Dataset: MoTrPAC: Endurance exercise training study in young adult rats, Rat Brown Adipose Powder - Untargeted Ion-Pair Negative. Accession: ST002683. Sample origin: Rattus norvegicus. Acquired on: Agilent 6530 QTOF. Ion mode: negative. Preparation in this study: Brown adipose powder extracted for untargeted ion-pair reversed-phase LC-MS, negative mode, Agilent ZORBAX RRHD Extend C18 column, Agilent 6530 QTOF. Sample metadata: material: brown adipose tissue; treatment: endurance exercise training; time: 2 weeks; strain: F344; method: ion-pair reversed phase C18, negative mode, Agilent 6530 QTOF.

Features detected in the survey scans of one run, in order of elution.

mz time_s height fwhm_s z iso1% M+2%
558.328 780 6.3e3 6 1 27 -
349.239 780 2.8e3 4 - - -
428.277 781 3.7e3 9 - - -
667.032 781 2.8e3 11 - - -
475.019 781 2.7e3 9 - - -
713.037 781 2.6e3 16 - - -
440.225 781 2.5e3 5 - - -
555.353 781 2.5e3 4 - - -
585.031 783 3.6e3 8 - - -
587.031 783 3.4e3 22 - - -
541.029 783 3.3e3 18 - - -
594.034 783 2.4e3 20 - - -
523.019 784 4.4e3 20 - - -
573.033 784 3.3e3 19 1 57 -
715.047 784 3.0e3 9 - - -
401.338 785 4.1e3 6 - - -
453.010 785 3.4e3 32 - - -
465.018 785 3.4e3 60 - - -
535.022 785 3.3e3 18 - - -
343.260 785 3.1e3 5 - - -
419.010 785 2.4e3 6 - - -
143.108 786 9.0e3 5 - - -
485.015 786 3.4e3 47 - - -
775.043 786 3.2e3 14 - - -
445.014 786 3.1e3 14 - - -
787.035 786 2.9e3 12 - - -
495.023 786 2.7e3 15 1 51 -
228.085 786 2.4e3 4 - - -
496.274 787 6.7e3 6 1 35 -
385.271 787 6.3e3 6 1 23 -
563.026 787 5.2e3 51 1 56 -
515.024 787 4.6e3 34 - - -
332.183 787 3.9e3 5 - - -
467.012 787 3.1e3 20 - - -
441.004 787 3.0e3 49 - - -
401.006 787 2.9e3 62 - - -
251.096 788 9.5e3 5 - - -
499.020 788 4.2e3 46 - - -
501.023 788 4.1e3 24 - - -
449.013 788 2.6e3 16 - - -
517.023 789 4.0e3 25 - - -
543.027 789 3.9e3 26 - - -
765.050 789 2.9e3 8 1 50 -
461.012 789 2.7e3 22 - - -
502.019 789 2.4e3 27 - - -
498.289 790 8.5e3 6 1 31 -
609.033 790 5.0e3 42 1 55 -
473.009 790 4.8e3 44 - - -
577.028 790 4.7e3 11 - - -
487.019 790 4.7e3 45 - - -
497.019 790 4.2e3 47 - - -
455.015 790 3.9e3 50 - - -
469.020 790 3.8e3 16 - - -
437.012 790 3.0e3 11 - - -
558.329 790 2.6e3 4 - - -
415.012 790 2.4e3 48 - - -
595.027 791 5.6e3 60 - - -
378.153 791 5.4e3 5 - - -
723.044 791 5.1e3 12 - - -
519.021 791 4.7e3 49 - - -
743.037 791 4.2e3 15 - - -
375.179 791 4.1e3 4 - - -
503.017 791 3.9e3 26 1 36 -
545.026 791 3.8e3 56 - - -
603.033 791 3.7e3 30 - - -
539.024 791 3.5e3 19 - - -
463.016 791 3.2e3 30 - - -
795.035 791 3.2e3 9 - - -
481.016 791 3.1e3 20 - - -
467.018 791 2.9e3 47 - - -
779.039 791 2.9e3 19 - - -
435.013 791 2.8e3 34 - - -
825.046 791 2.7e3 22 - - -
431.006 791 2.4e3 19 - - -
505.015 792 6.5e3 47 - - -
547.021 792 5.1e3 49 1 40 108
747.040 792 3.4e3 19 - - -
236.105 792 2.8e3 4 - - -
381.002 792 2.6e3 30 - - -
579.024 793 5.6e3 33 - - -
531.023 793 4.7e3 41 1 54 -
533.028 793 4.2e3 31 - - -
459.013 793 3.0e3 38 - - -
445.008 793 2.9e3 26 - - -
644.039 793 2.9e3 23 - - -
413.006 793 2.8e3 19 - - -
662.033 793 2.5e3 10 - - -
461.018 793 2.5e3 15 - - -
572.021 793 2.4e3 13 - - -
517.015 794 4.5e3 41 - - -
521.020 794 3.9e3 10 1 36 -
777.043 794 3.5e3 14 - - -
837.044 794 3.0e3 18 - - -
421.010 794 2.9e3 38 - - -
538.016 794 2.8e3 5 - - -
616.031 794 2.6e3 11 - - -
529.017 795 5.1e3 48 - - -
557.027 795 4.1e3 52 1 45 -
513.020 795 4.0e3 36 - - -
525.026 795 3.7e3 32 - - -
457.009 795 3.1e3 28 - - -
479.009 795 3.0e3 27 - - -
443.004 795 2.7e3 26 - - -
407.003 795 2.4e3 18 - - -
627.031 796 6.2e3 54 - - -
565.024 796 5.4e3 53 1 43 -
561.026 796 4.9e3 54 1 48 -
573.025 796 4.2e3 26 1 55 109
541.023 796 4.2e3 16 - - -
419.000 796 3.2e3 30 - - -
439.009 796 2.9e3 34 - - -
845.048 796 2.7e3 34 - - -
550.021 796 2.5e3 29 - - -
601.027 797 7.4e3 46 - - -
581.023 797 6.0e3 50 - - -
613.025 797 5.7e3 58 - - -
725.036 797 4.7e3 30 1 53 -
769.038 797 4.3e3 7 - - -
791.039 797 4.2e3 20 - - -
807.039 797 2.9e3 28 - - -
630.034 797 2.6e3 25 - - -
642.035 797 2.6e3 25 - - -
720.044 797 2.4e3 16 - - -
583.028 798 6.5e3 38 1 44 -
623.034 798 5.0e3 38 - - -
501.013 798 4.4e3 13 - - -
729.039 798 4.1e3 24 - - -
471.010 798 3.4e3 49 - - -
594.032 798 3.1e3 40 - - -
447.009 798 2.6e3 16 - - -
686.034 798 2.4e3 7 - - -
901.051 798 2.4e3 20 - - -
569.023 799 7.2e3 42 - - -
645.029 799 6.2e3 54 - - -
639.034 799 5.2e3 56 - - -
607.030 799 4.7e3 55 - - -
621.037 799 4.3e3 30 - - -
503.012 799 4.0e3 16 - - -
495.017 799 3.9e3 22 - - -
489.005 799 3.7e3 32 - - -
849.049 799 3.0e3 24 - - -
936.237 799 2.8e3 6 1 42 -
675.033 800 5.5e3 53 - - -
551.020 800 5.5e3 20 - - -
559.021 800 4.6e3 23 - - -
719.043 800 4.3e3 27 - - -
511.018 800 4.0e3 64 - - -
507.014 800 3.4e3 6 - - -
588.032 800 3.1e3 25 - - -
869.055 800 2.7e3 31 - - -
877.053 800 2.4e3 32 - - -
551.027 801 6.3e3 22 - - -
611.030 801 5.9e3 45 - - -
657.037 801 5.2e3 30 - - -
589.029 801 5.0e3 58 1 51 -
509.014 801 4.1e3 30 - - -
491.010 801 4.0e3 21 - - -
525.015 801 3.5e3 34 - - -
493.015 801 3.5e3 43 - - -
481.007 801 3.4e3 11 - - -
463.004 801 3.3e3 27 - - -
670.044 801 2.6e3 22 - - -
514.025 801 2.5e3 39 - - -
537.019 802 5.8e3 43 - - -
661.035 802 5.6e3 39 - - -
535.015 802 4.5e3 28 - - -
801.051 802 3.9e3 33 - - -
837.053 802 3.5e3 31 - - -
835.054 802 3.5e3 33 - - -
867.047 802 2.6e3 13 - - -
859.058 802 2.5e3 37 - - -
651.029 803 7.2e3 49 1 42 -
567.018 803 5.1e3 51 - - -
515.017 803 4.9e3 15 - - -
585.023 803 4.8e3 25 - - -
753.044 803 4.7e3 50 1 47 108
827.045 803 3.7e3 25 - - -
433.009 803 3.2e3 47 - - -
598.032 803 3.0e3 29 - - -
833.058 803 3.0e3 23 - - -
845.064 803 2.6e3 27 - - -
741.040 804 5.7e3 56 1 45 -
673.035 804 5.6e3 59 - - -
705.040 804 5.4e3 44 - - -
757.039 804 4.8e3 51 - - -
541.015 804 4.8e3 17 - - -
489.014 804 3.4e3 34 - - -
658.041 804 3.2e3 38 - - -
676.041 804 3.1e3 41 - - -
602.033 804 3.1e3 21 - - -
809.052 804 3.0e3 8 - - -
459.003 804 3.0e3 24 - - -
638.034 804 2.8e3 34 - - -
698.044 804 2.8e3 49 - - -
881.059 804 2.5e3 27 - - -
732.056 804 2.5e3 10 - - -
586.019 804 2.5e3 12 - - -
624.037 804 2.4e3 33 - - -
625.029 805 5.2e3 57 - - -
553.021 805 4.3e3 55 - - -
527.019 805 4.3e3 50 - - -
803.044 805 4.2e3 32 - - -
491.003 805 3.9e3 22 - - -
807.049 805 3.8e3 36 - - -
851.056 805 3.4e3 37 - - -
413.001 805 2.9e3 8 - - -
596.031 805 2.9e3 48 - - -
618.028 805 2.7e3 21 - - -
740.039 805 2.6e3 19 - - -
865.055 805 2.6e3 33 1 58 103
615.030 806 6.5e3 40 1 54 -
669.029 806 5.9e3 53 1 52 -
643.034 806 5.8e3 42 - - -
679.036 806 5.8e3 44 - - -
605.027 806 5.6e3 29 1 50 -
671.038 806 5.3e3 46 - - -
691.036 806 5.3e3 60 - - -
649.031 806 5.1e3 32 - - -
721.039 806 5.1e3 52 - - -
791.046 806 5.1e3 33 - - -
783.052 806 4.6e3 48 - - -
687.038 806 4.4e3 37 - - -
521.012 806 4.2e3 33 - - -
533.015 806 4.2e3 30 - - -
571.027 806 4.1e3 44 - - -
614.030 806 4.1e3 41 - - -
819.049 806 3.9e3 46 - - -
821.044 806 3.6e3 33 - - -
582.027 806 3.2e3 39 - - -
847.056 806 3.0e3 35 1 60 -
682.037 806 2.6e3 26 - - -
712.051 806 2.5e3 9 - - -
586.032 806 2.4e3 36 - - -
875.057 806 2.4e3 33 - - -
458.239 807 5.8e3 5 - - -
759.040 807 5.3e3 49 - - -
731.036 807 5.2e3 49 - - -
767.047 807 4.9e3 48 1 41 96
787.046 807 4.7e3 43 - - -
449.151 807 4.7e3 4 - - -
805.048 807 4.1e3 51 - - -
813.049 807 3.6e3 30 - - -
831.053 807 3.5e3 45 - - -
469.011 807 3.2e3 18 - - -
610.038 807 3.0e3 41 - - -
578.036 807 2.8e3 41 - - -
857.057 807 2.8e3 41 - - -
556.019 807 2.6e3 21 - - -
576.029 807 2.5e3 46 - - -
599.262 808 1.3e4 6 1 32 -
892.212 808 8.5e3 7 1 35 -
684.239 808 6.6e3 5 - - -
677.033 808 6.1e3 50 - - -
573.015 808 5.7e3 31 - - -
597.029 808 5.7e3 51 1 53 97
637.031 808 5.6e3 37 - - -
591.028 808 5.2e3 38 1 56 -
523.009 808 5.2e3 45 - - -
854.193 808 5.1e3 4 - - -
745.036 808 5.1e3 52 - - -
603.027 808 5.1e3 26 - - -
769.216 808 4.9e3 5 - - -
799.048 808 4.3e3 46 - - -
495.009 808 4.2e3 25 - - -
539.016 808 4.1e3 36 - - -
781.045 808 3.6e3 56 - - -
817.051 808 3.6e3 48 - - -
628.035 808 3.4e3 43 - - -
914.192 808 3.2e3 7 - - -
1024.151 808 2.5e3 5 - - -
1109.125 808 2.5e3 5 - - -
534.016 808 2.4e3 21 - - -
587.019 809 7.0e3 44 - - -
555.016 809 6.5e3 46 3 82 -
713.032 809 6.4e3 45 1 51 -
723.038 809 5.7e3 38 - - -
703.037 809 5.2e3 49 - - -
725.039 809 5.2e3 30 - - -
939.171 809 3.9e3 5 - - -
823.047 809 3.6e3 47 - - -
662.034 809 3.4e3 31 - - -
451.005 809 3.3e3 22 - - -
692.044 809 3.3e3 39 - - -
829.054 809 3.2e3 49 - - -
622.035 809 2.9e3 21 - - -
863.058 809 2.8e3 50 - - -
730.046 809 2.7e3 22 - - -
861.053 809 2.5e3 58 - - -
479.017 809 2.4e3 8 - - -
619.025 810 7.2e3 43 1 41 -
633.030 810 6.7e3 46 1 59 70
629.031 810 6.2e3 46 1 52 91
647.032 810 6.1e3 51 1 57 -
711.036 810 6.0e3 50 - - -
689.037 810 5.6e3 47 - - -
657.032 810 5.5e3 26 - - -
773.045 810 5.3e3 47 - - -
761.044 810 5.2e3 44 - - -
749.045 810 5.2e3 50 - - -
681.024 810 5.2e3 25 - - -
653.035 810 4.6e3 49 1 61 -
779.047 810 4.4e3 47 - - -
577.024 810 4.3e3 28 - - -
811.052 810 3.6e3 40 - - -
483.007 810 3.3e3 16 - - -
646.032 810 3.2e3 48 - - -
706.041 810 3.2e3 47 - - -
843.060 810 3.1e3 19 - - -
853.051 810 3.1e3 37 1 65 101
825.054 810 3.0e3 24 - - -
600.023 810 2.8e3 49 - - -
841.050 810 2.7e3 21 - - -
891.064 810 2.5e3 25 - - -
736.054 810 2.5e3 14 - - -
316.921 811 1.1e4 69 - - -
659.033 811 6.1e3 56 1 58 -
683.033 811 5.9e3 47 1 58 80
693.033 811 5.8e3 53 - - -
663.027 811 5.5e3 62 - - -
737.042 811 5.5e3 41 - - -
617.027 811 5.2e3 35 - - -
751.040 811 5.1e3 51 - - -
681.031 811 4.9e3 38 - - -
717.041 811 4.8e3 39 1 59 -
763.040 811 4.5e3 45 - - -
785.048 811 4.4e3 46 - - -
809.043 811 4.1e3 46 1 55 -
531.015 811 3.9e3 14 - - -
501.010 811 3.7e3 7 - - -
795.046 811 3.7e3 48 - - -
815.051 811 3.6e3 45 - - -
720.043 811 3.5e3 17 - - -
678.039 811 3.5e3 31 - - -
813.054 811 3.3e3 26 - - -
672.042 811 3.0e3 42 - - -
606.026 811 3.0e3 15 - - -
736.045 811 2.9e3 50 - - -
568.016 811 2.6e3 28 - - -
665.036 812 6.4e3 38 1 52 79
641.035 812 5.6e3 46 1 59 -
637.020 812 5.6e3 24 - - -
707.036 812 5.3e3 52 - - -
743.038 812 5.3e3 25 - - -
571.015 812 4.3e3 8 - - -
644.031 812 3.8e3 14 - - -
680.038 812 3.0e3 9 - - -
469.002 812 2.8e3 12 - - -
570.018 812 2.8e3 10 - - -
869.066 812 2.7e3 28 - - -
701.034 813 5.9e3 51 - - -
464.301 813 5.5e3 5 - - -
527.297 813 5.0e3 5 - - -
777.041 813 4.7e3 48 1 54 -
775.045 813 4.5e3 44 - - -
583.016 813 4.4e3 18 - - -
789.046 813 4.3e3 41 - - -
690.044 813 3.6e3 44 - - -
535.012 813 3.5e3 14 - - -
760.044 813 2.9e3 38 - - -
436.999 813 2.4e3 11 - - -
695.032 814 6.0e3 43 - - -
697.037 814 5.8e3 49 - - -
591.018 814 4.3e3 11 - - -
664.031 814 4.1e3 48 - - -
732.044 814 3.0e3 41 - - -
768.053 814 2.9e3 24 - - -
430.996 814 2.9e3 5 - - -
682.033 814 2.9e3 24 - - -
416.276 814 2.9e3 6 - - -
700.041 814 2.7e3 28 - - -
784.059 814 2.6e3 18 - - -
820.055 814 2.4e3 25 - - -
727.033 815 6.4e3 55 1 62 93
733.038 815 5.7e3 49 - - -
709.036 815 5.5e3 49 - - -
617.016 815 5.3e3 16 - - -
687.026 815 5.1e3 27 - - -
623.019 815 4.9e3 31 - - -
797.048 815 4.4e3 50 - - -
515.015 815 3.9e3 13 - - -
702.046 815 3.8e3 32 - - -
624.031 815 3.6e3 21 - - -
640.040 815 3.4e3 33 - - -
742.045 815 3.3e3 32 - - -
722.044 815 3.3e3 40 - - -
626.034 815 3.3e3 37 - - -
752.047 815 3.2e3 42 - - -
612.031 815 3.1e3 48 - - -
758.048 815 3.1e3 34 - - -
849.057 815 3.0e3 26 - - -
716.045 815 2.9e3 46 - - -
827.055 815 2.9e3 20 - - -
598.026 815 2.9e3 24 - - -
774.051 815 2.8e3 41 - - -
457.006 815 2.8e3 9 - - -
588.024 815 2.7e3 21 - - -
638.026 815 2.6e3 6 - - -
447.134 816 5.5e3 4 - - -
649.022 816 5.3e3 27 - - -
765.042 816 5.1e3 45 - - -
